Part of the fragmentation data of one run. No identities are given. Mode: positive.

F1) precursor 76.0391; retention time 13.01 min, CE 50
{"moz": [76.039,50.131], "relInt": [999,364]}

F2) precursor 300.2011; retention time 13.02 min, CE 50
{"moz": [89.060,205.842,62.409], "relInt": [999,648,610]}

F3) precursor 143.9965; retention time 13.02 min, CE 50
{"moz": [72.081,74.164,51.480,68.885,61.181], "relInt": [999,331,308,301,288]}

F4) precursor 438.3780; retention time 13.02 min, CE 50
{"moz": [206.865,91.371,320.189,195.108,130.289,53.793,111.593,134.567], "relInt": [999,915,904,814,813,804,798,777]}

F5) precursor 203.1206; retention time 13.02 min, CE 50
{"moz": [149.895,82.635,58.668,65.386], "relInt": [999,990,960,954]}

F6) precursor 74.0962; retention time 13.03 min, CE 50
{"moz": [74.096,46.065], "relInt": [999,109]}

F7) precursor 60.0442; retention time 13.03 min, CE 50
{"moz": [60.044,43.018,42.034], "relInt": [999,377,18]}

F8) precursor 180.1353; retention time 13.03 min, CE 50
{"moz": [73.075,74.079,61.059,180.135,120.083], "relInt": [999,939,724,381,365]}

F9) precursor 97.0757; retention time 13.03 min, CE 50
{"moz": [97.076,44.259], "relInt": [999,95]}

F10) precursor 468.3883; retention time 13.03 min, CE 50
{"moz": [267.901,66.531,207.569,117.572], "relInt": [999,836,826,725]}

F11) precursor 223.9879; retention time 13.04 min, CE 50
{"moz": [80.248,59.470,120.687,58.779,79.898], "relInt": [999,989,981,933,890]}

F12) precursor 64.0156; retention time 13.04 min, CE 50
{"moz": [62.061,43.300,53.100,54.086,51.790,41.274,42.744,41.044,45.774,45.503], "relInt": [999,827,822,821,807,786,785,781,764,740]}

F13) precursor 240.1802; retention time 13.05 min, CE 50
{"moz": [100.577,105.880,88.273], "relInt": [999,919,908]}

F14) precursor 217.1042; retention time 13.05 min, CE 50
{"moz": [101.357,95.525,83.965], "relInt": [999,950,893]}

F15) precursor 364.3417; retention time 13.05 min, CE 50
{"moz": [57.785,319.894,176.077], "relInt": [999,983,899]}

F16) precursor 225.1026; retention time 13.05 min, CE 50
{"moz": [58.065,168.069,88.011,160.987,164.067,61.886,54.892,55.933], "relInt": [999,622,194,172,169,158,156,145]}

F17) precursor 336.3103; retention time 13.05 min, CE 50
{"moz": [65.836,85.075,72.391,78.989,121.294,86.693,56.609,57.270,172.373], "relInt": [999,903,818,806,779,776,761,748,723]}

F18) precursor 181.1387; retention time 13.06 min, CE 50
{"moz": [74.078,61.059,181.139,121.087,135.114,164.113,76.094], "relInt": [999,367,296,237,105,58,46]}

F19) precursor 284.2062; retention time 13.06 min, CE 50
{"moz": [93.719,103.803,50.212,105.565,65.561], "relInt": [999,939,900,891,829]}

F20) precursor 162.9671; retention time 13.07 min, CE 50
{"moz": [106.990,65.777,137.495,54.844], "relInt": [999,851,832,828]}

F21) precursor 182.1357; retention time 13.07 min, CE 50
{"moz": [139.123,74.078,104.422,118.221,45.460,138.890,59.792], "relInt": [999,664,486,460,433,429,397]}

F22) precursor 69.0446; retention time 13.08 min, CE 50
{"moz": [69.045,69.500], "relInt": [999,86]}

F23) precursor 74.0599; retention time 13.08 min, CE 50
{"moz": [46.065,74.060], "relInt": [999,56]}

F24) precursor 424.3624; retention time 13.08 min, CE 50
{"moz": [79.006,220.044,211.055,218.868], "relInt": [999,878,871,734]}

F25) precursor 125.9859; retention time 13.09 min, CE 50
{"moz": [94.949,76.005,112.942], "relInt": [999,864,804]}

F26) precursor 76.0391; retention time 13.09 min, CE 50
{"moz": [76.039,68.860], "relInt": [999,575]}

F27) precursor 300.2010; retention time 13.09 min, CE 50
{"moz": [75.375,54.571,125.581,68.829], "relInt": [999,839,746,720]}

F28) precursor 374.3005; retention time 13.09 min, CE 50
{"moz": [51.605,53.188,103.157], "relInt": [999,963,768]}

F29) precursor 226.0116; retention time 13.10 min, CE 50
{"moz": [137.375,132.298,134.421,99.604,64.617], "relInt": [999,881,826,819,806]}

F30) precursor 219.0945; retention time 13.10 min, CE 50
{"moz": [133.029,95.127,149.281,93.600,65.163], "relInt": [999,965,918,909,797]}

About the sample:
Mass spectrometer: Thermo Orbitrap Exploris 240
Sample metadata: run type: blank
Dataset: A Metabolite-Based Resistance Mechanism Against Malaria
